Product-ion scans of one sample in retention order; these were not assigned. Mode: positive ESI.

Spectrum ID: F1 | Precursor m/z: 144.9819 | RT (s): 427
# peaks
121.9660|100
100.1120|13
103.9554|12
144.9820|8
$$$$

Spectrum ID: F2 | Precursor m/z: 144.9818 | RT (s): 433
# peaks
121.9660|100
100.1119|13
103.9554|12
144.9820|9
$$$$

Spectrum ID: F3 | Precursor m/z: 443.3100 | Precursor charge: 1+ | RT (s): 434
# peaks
327.2265|100
443.3102|70
161.0548|49
344.3310|8
119.0855|7
268.2997|6
95.0854|5
109.1012|4
81.0698|4
83.0857|2
$$$$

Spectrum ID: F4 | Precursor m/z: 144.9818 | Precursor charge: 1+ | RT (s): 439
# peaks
121.9660|100
100.1120|13
103.9555|12
144.9820|8
$$$$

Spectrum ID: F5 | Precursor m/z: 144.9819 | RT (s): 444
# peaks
121.9660|100
100.1120|12
103.9554|12
144.9820|9
$$$$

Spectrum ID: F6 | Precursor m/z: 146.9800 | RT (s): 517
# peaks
123.9643|100
105.9536|11
146.9802|10
$$$$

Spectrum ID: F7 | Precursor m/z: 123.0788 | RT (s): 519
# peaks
82.0526|100
123.0808|21
97.1089|2
$$$$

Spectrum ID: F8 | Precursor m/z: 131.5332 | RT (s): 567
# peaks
88.0042|100
97.0095|59
115.9641|35
90.9765|27
121.9659|7
106.0147|6
86.0960|4
$$$$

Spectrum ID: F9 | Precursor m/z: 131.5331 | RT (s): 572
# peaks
88.0042|100
97.0095|70
115.9638|42
90.9766|26
121.9662|7
86.0964|6
111.0201|5
111.9241|3
$$$$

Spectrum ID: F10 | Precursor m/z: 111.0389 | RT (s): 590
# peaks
88.0041|100
97.0094|54
87.0040|32
79.0180|10
99.0137|4
106.0147|3
96.0092|3
90.9475|3
77.9988|2
78.9988|2
100.0109|2
$$$$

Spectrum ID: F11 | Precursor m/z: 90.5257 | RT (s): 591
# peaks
79.0180|100
88.0232|63
88.0039|15
$$$$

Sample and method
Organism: Homo sapiens
Mass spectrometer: Q Exactive
Material: tooth powder
Method: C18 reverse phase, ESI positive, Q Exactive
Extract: methanol-water (1:1)
Clinical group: no disease reported
Dataset: phase2 1000 teeth
Tags: Teeth, Stains
